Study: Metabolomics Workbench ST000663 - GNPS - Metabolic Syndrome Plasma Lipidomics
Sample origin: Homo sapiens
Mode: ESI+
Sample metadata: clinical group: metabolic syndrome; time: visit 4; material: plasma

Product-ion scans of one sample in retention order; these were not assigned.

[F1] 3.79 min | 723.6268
365.3228 | 999; 397.2930 | 164; 723.6218 | 148; 723.6356 | 67; 415.2933 | 61; 413.2572 | 39; 364.3306 | 38; 663.2899 | 29; 649.4993 | 29; 621.3859 | 29; 531.2980 | 26; 663.3826 | 22; 663.4843 | 22

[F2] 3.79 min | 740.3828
740.3817 | 999; 88.1145 | 176; 381.2906 | 124; 413.2633 | 61; 620.1893 | 50; 699.2563 | 13; 88.0785 | 9

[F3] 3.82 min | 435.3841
418.1570 | 999; 435.3903 | 532; 375.2910 | 494; 417.3474 | 260; 111.0895 | 134; 417.3748 | 130; 354.8967 | 120; 314.9802 | 113; 75.0302 | 110; 270.9686 | 105; 256.9621 | 102; 184.0693 | 86; 179.0830 | 85

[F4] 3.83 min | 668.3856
651.3553 | 999; 668.3842 | 223; 237.1619 | 153; 353.1885 | 98; 235.1501 | 65; 119.0853 | 49; 595.2995 | 47; 651.3066 | 42; 415.2121 | 36; 297.1299 | 25; 505.8412 | 25; 415.2324 | 22

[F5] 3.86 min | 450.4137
59.0628 | 999; 347.3138 | 855; 433.3834 | 368; 450.4114 | 273; 341.0600 | 255; 415.3594 | 239; 151.0945 | 231; 60.0650 | 139; 89.0608 | 110; 433.1566 | 109; 149.0232 | 81; 281.0495 | 72; 415.2730 | 65; 343.0631 | 56; 266.9982 | 54; 409.3096 | 45; 433.3612 | 43; 60.0841 | 40

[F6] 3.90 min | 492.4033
102.1288 | 999; 475.2925 | 336; 363.1706 | 299; 492.4005 | 294; 419.2313 | 137; 307.1063 | 113; 60.0831 | 82; 251.0474 | 69; 325.2176 | 39; 419.2503 | 28

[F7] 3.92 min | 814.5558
814.5534 | 999; 184.0720 | 141; 796.5531 | 70; 796.5286 | 38; 496.3241 | 10; 424.3393 | 9; 714.4714 | 9; 674.4385 | 9; 414.2723 | 7; 797.4034 | 6; 796.4631 | 6; 710.3033 | 6; 596.2817 | 6

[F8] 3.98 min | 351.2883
351.2872 | 999; 317.0729 | 65; 334.2823 | 44; 309.2272 | 43; 315.3036 | 32; 109.1039 | 25; 67.0558 | 15; 149.0258 | 12; 59.0661 | 9; 98.9761 | 6; 95.0837 | 6

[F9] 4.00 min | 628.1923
371.1006 | 999; 355.0696 | 934; 628.1915 | 480; 445.1195 | 267; 223.0629 | 235; 281.0511 | 193; 341.0175 | 181; 266.9978 | 170; 429.0886 | 166; 297.0830 | 81; 593.1562 | 64; 285.0100 | 49; 611.1625 | 45; 207.0318 | 44; 299.0626 | 32; 359.0288 | 29; 241.0736 | 29; 73.0488 | 28

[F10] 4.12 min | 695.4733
219.1733 | 999; 695.4752 | 681; 580.5416 | 440; 678.4351 | 354; 579.5264 | 265; 678.4601 | 250; 580.5216 | 162; 242.1068 | 137; 460.2856 | 71; 59.0636 | 63; 635.2933 | 62; 163.1125 | 42; 591.1340 | 40

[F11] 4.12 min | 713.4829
713.4822 | 999; 219.1761 | 754; 528.2701 | 490; 472.2077 | 350; 678.4794 | 162; 323.1671 | 112; 163.1174 | 100; 413.2621 | 95; 653.3970 | 80; 287.1497 | 79; 528.2854 | 72; 163.1113 | 40; 617.4423 | 39; 552.9539 | 37

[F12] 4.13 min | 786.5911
786.5963 | 999; 184.0743 | 151; 462.3946 | 111; 396.2901 | 94; 444.3810 | 75; 414.2995 | 54; 395.3092 | 50; 768.5453 | 49; 261.1392 | 43; 414.2818 | 36; 395.3215 | 34; 598.4327 | 33; 769.4862 | 32; 396.2352 | 32; 379.2292 | 25; 726.4037 | 24; 726.4402 | 24; 413.2581 | 24
